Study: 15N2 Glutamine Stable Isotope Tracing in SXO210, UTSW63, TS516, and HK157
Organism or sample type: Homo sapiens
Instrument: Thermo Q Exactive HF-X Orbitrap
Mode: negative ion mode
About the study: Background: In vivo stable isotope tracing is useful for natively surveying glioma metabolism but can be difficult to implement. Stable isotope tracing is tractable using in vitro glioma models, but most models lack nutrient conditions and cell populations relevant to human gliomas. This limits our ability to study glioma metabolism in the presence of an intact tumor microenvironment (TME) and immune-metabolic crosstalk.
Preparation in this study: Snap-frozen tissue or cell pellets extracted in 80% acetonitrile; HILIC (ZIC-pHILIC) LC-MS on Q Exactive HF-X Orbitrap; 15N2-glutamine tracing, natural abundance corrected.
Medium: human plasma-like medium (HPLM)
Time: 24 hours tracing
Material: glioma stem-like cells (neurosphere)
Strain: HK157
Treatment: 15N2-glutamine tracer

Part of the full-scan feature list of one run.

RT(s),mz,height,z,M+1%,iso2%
65,699.497,9.5e4,-,-,-
65,129.019,7.1e4,-,-,-
66,241.217,7.6e5,1,20,-
66,279.233,7.2e5,-,-,-
66,241.049,6.6e5,-,-,-
66,305.179,6.6e5,1,16,-
66,293.179,5.8e5,-,-,-
66,269.248,4.4e5,1,14,-
66,819.595,3.8e5,-,-,-
66,840.576,3.7e5,-,-,-
66,319.194,3.7e5,-,-,-
66,319.231,3.6e5,1,21,-
66,752.560,3.2e5,1,41,-
66,473.282,3.0e5,-,-,-
66,321.174,2.9e5,-,-,-
66,205.160,2.8e5,-,-,-
66,209.085,2.7e5,-,-,-
66,750.545,2.6e5,1,57,-
66,239.059,2.5e5,-,-,-
66,744.555,2.4e5,1,52,-
66,748.528,2.4e5,-,-,-
66,838.561,2.4e5,1,50,-
66,251.201,2.3e5,-,-,-
66,760.513,2.3e5,1,59,-
66,716.524,2.2e5,-,-,-
66,435.957,2.1e5,-,-,-
66,309.174,2.1e5,-,-,-
66,323.168,2.1e5,-,-,-
66,311.974,2.0e5,-,-,-
66,279.163,2.0e5,-,-,-
66,321.210,2.0e5,-,-,-
66,416.022,2.0e5,-,-,-
66,722.513,2.0e5,1,43,-
66,305.248,1.9e5,-,-,-
66,700.529,1.9e5,-,-,-
66,335.190,1.8e5,-,-,-
66,224.852,1.8e5,-,-,-
66,836.545,1.8e5,-,-,-
66,303.233,1.6e5,-,-,-
66,817.579,1.4e5,-,-,-
66,834.527,1.4e5,-,-,-
66,778.575,1.3e5,-,-,-
66,845.611,1.3e5,1,76,-
66,214.017,1.2e5,-,-,-
66,862.554,1.1e5,-,-,-
66,307.264,1.0e5,-,-,-
66,249.153,1.0e5,-,-,-
66,773.533,9.9e4,-,-,-
66,740.523,9.2e4,-,-,-
66,116.934,8.5e4,-,-,-
66,233.154,8.4e4,-,-,-
66,349.205,7.5e4,-,-,-
66,309.280,7.4e4,-,-,-
66,224.849,6.9e4,-,-,-
66,769.558,6.7e4,-,-,-
67,220.083,6.5e5,-,-,-
67,788.545,5.3e5,1,44,-
67,307.195,2.6e5,-,-,-
67,269.212,2.1e5,-,-,-
67,269.131,1.4e5,-,-,-
67,743.543,1.4e5,-,-,-
67,863.565,1.4e5,-,-,-
67,267.233,1.3e5,-,-,-
67,812.545,1.3e5,1,60,-
67,299.259,1.3e5,-,-,-
67,509.288,1.2e5,-,-,-
67,304.064,1.2e5,-,-,-
67,859.534,1.1e5,-,-,-
67,167.994,1.0e5,-,-,-
67,332.173,1.0e5,-,-,-
67,183.012,9.8e4,-,-,-
67,79.957,9.4e4,-,-,-
67,333.280,9.1e4,-,-,-
67,833.519,9.0e4,-,-,-
67,187.097,8.6e4,-,-,-
67,299.201,8.2e4,-,-,-
67,258.103,8.0e4,-,-,-
67,810.529,7.7e4,1,60,-
67,300.891,7.3e4,-,-,-
67,70.817,7.2e4,-,-,-
67,186.113,6.0e4,-,-,-
67,163.015,5.8e4,-,-,-
67,77.634,5.2e4,-,-,-
67,157.050,4.9e4,-,-,-
69,236.096,5.0e5,-,-,-
69,255.307,3.9e5,-,-,-
69,265.157,3.3e5,-,-,-
69,213.186,2.4e5,-,-,-
69,283.351,2.3e5,-,-,-
69,766.539,2.0e5,-,-,-
69,255.239,1.8e5,-,-,-
69,295.137,1.6e5,-,-,-
69,786.529,1.6e5,1,63,-
69,792.576,1.6e5,-,-,-
69,884.538,1.5e5,-,-,-
69,780.591,1.3e5,-,-,-
69,252.016,1.1e5,-,-,-
69,317.250,1.0e5,-,-,-
69,724.529,9.8e4,-,-,-
69,237.080,9.2e4,-,-,-
